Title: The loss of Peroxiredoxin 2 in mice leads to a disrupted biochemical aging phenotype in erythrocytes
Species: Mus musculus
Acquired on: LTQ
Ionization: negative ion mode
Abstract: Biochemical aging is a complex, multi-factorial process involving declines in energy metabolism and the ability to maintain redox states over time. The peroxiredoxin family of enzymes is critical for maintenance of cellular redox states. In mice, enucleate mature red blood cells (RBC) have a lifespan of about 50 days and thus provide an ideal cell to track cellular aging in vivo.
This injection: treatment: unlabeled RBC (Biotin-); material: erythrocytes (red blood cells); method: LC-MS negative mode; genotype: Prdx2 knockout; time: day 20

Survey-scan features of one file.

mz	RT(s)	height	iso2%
416.4	322	4.7e3	-
731.6	322	4.4e3	-
580.0	322	3.0e3	-
652.7	322	2.3e3	-
265.3	323	1.1e4	-
419.4	323	8.0e3	-
407.0	323	7.5e3	-
438.3	323	7.2e3	-
656.1	323	6.3e3	-
391.2	323	5.8e3	-
383.9	323	5.3e3	-
162.2	323	5.0e3	-
591.4	323	3.3e3	-
740.5	323	3.1e3	-
437.4	323	1.3e4	-
323.3	323	1.0e4	-
407.4	323	7.9e3	-
435.4	323	7.5e3	-
538.9	323	6.0e3	-
595.6	323	5.8e3	-
673.6	323	5.7e3	-
193.2	323	5.3e3	-
375.6	323	4.9e3	-
671.2	323	3.8e3	-
665.9	323	3.0e3	-
902.5	323	2.7e3	-
527.3	324	1.4e4	-
457.4	324	1.3e4	-
420.4	324	9.2e3	-
487.4	324	8.9e3	-
434.2	324	6.9e3	-
664.1	324	6.9e3	-
719.5	324	6.7e3	-
549.4	324	4.9e3	-
660.5	324	4.9e3	-
128.3	324	4.1e3	-
640.4	324	3.7e3	-
579.2	324	2.8e3	-
126.1	324	2.5e3	-
142.2	324	2.2e3	-
286.8	324	1.3e4	-
104.2	324	8.9e3	-
495.2	324	7.9e3	-
662.6	324	7.9e3	-
422.3	324	5.6e3	-
436.5	324	5.4e3	-
536.5	324	4.9e3	-
195.1	324	4.8e3	-
677.6	324	3.9e3	-
734.5	324	3.5e3	-
812.6	324	2.6e3	-
817.5	324	2.6e3	-
309.2	324	1.1e4	-
382.6	324	7.1e3	-
176.2	324	6.4e3	-
466.2	324	5.8e3	-
738.5	324	5.8e3	-
693.4	324	5.6e3	-
524.4	324	5.6e3	-
596.6	324	4.8e3	-
502.0	324	4.3e3	-
601.2	324	3.6e3	-
854.2	324	3.5e3	-
306.3	325	1.3e4	-
418.1	325	1.3e4	-
455.3	325	1.3e4	-
399.9	325	1.1e4	-
554.6	325	9.8e3	-
392.8	325	8.5e3	-
595.3	325	6.6e3	-
670.4	325	6.5e3	-
467.5	325	5.5e3	-
450.9	325	5.2e3	-
645.6	325	5.1e3	-
551.5	325	5.0e3	-
692.3	325	4.9e3	-
552.6	325	4.1e3	-
861.6	325	3.9e3	-
515.1	325	3.8e3	-
154.1	325	3.6e3	-
720.7	325	3.3e3	-
868.0	325	3.2e3	-
837.0	325	3.0e3	-
354.2	325	1.4e4	-
513.3	325	1.3e4	-
451.4	325	9.5e3	-
369.2	325	9.1e3	-
808.7	325	8.4e3	-
235.3	325	8.0e3	-
512.4	325	4.6e3	-
494.5	325	4.5e3	-
236.4	325	3.7e3	-
322.3	325	2.6e3	-
420.6	325	1.2e4	-
694.2	325	1.1e4	-
312.4	325	9.6e3	-
588.4	325	8.2e3	-
810.0	325	7.1e3	-
516.2	325	6.6e3	-
361.3	325	6.4e3	-
538.4	325	6.2e3	-
622.4	325	6.1e3	-
430.3	325	5.2e3	-
244.3	325	4.7e3	-
617.7	325	4.7e3	-
247.3	325	4.5e3	-
676.4	325	4.5e3	-
687.2	325	4.1e3	-
641.0	325	3.2e3	-
752.6	325	3.0e3	-
396.4	326	1.4e4	-
355.1	326	1.4e4	-
584.1	326	1.2e4	-
363.2	326	1.1e4	-
443.3	326	9.9e3	-
423.0	326	8.8e3	-
130.2	326	8.5e3	-
590.7	326	8.2e3	-
514.5	326	7.8e3	-
786.2	326	7.8e3	-
370.4	326	6.4e3	-
721.5	326	6.3e3	-
136.2	326	6.0e3	-
460.4	326	5.6e3	-
625.2	326	5.5e3	-
661.5	326	5.3e3	-
580.7	326	5.2e3	-
632.2	326	5.0e3	-
216.3	326	4.7e3	-
885.7	326	4.6e3	-
375.2	326	1.3e4	-
349.3	326	1.3e4	-
393.5	326	9.3e3	-
557.4	326	9.2e3	-
493.2	326	8.9e3	-
442.1	326	8.5e3	-
194.2	326	7.6e3	-
596.2	326	7.2e3	-
701.2	326	7.2e3	-
411.1	326	7.2e3	-
458.5	326	6.9e3	-
550.7	326	6.7e3	-
470.3	326	6.6e3	-
706.3	326	6.5e3	-
436.7	326	6.4e3	-
358.4	326	5.4e3	-
633.5	326	5.1e3	-
672.4	326	5.1e3	-
466.6	326	3.3e3	-
118.2	326	3.1e3	-
761.6	327	1.2e4	-
519.6	327	1.1e4	-
464.8	327	8.2e3	-
356.2	327	6.8e3	-
637.5	327	5.2e3	-
231.3	327	4.6e3	-
485.4	327	3.4e3	-
471.4	327	1.2e4	-
496.4	327	1.2e4	-
592.5	327	9.7e3	-
621.5	327	7.3e3	-
871.7	327	4.5e3	-
806.6	327	4.0e3	-
156.1	327	2.3e3	-
763.7	327	1.1e4	-
337.3	327	1.1e4	-
420.5	327	9.3e3	-
374.1	327	8.9e3	-
664.7	327	7.2e3	-
390.3	327	5.8e3	-
391.6	327	4.8e3	-
594.5	327	3.5e3	-
397.2	328	1.1e4	-
414.1	328	1.1e4	-
408.0	328	9.7e3	-
338.5	328	8.5e3	-
472.3	328	7.7e3	-
356.6	328	7.5e3	-
652.6	328	6.2e3	-
637.6	328	5.9e3	-
535.4	328	5.6e3	-
415.2	328	5.5e3	-
662.1	328	4.2e3	-
767.4	328	3.3e3	-
724.5	328	3.1e3	-
480.8	328	1.1e4	-
578.5	328	7.9e3	-
688.5	328	6.6e3	-
587.5	328	6.4e3	-
465.8	328	6.2e3	-
638.4	328	6.2e3	-
796.2	328	5.9e3	-
691.4	328	5.4e3	-
580.3	328	5.4e3	-
197.2	328	5.2e3	-
442.6	328	5.1e3	-
681.4	328	5.1e3	-
581.4	328	4.2e3	-
593.5	328	4.0e3	-
812.3	328	3.4e3	-
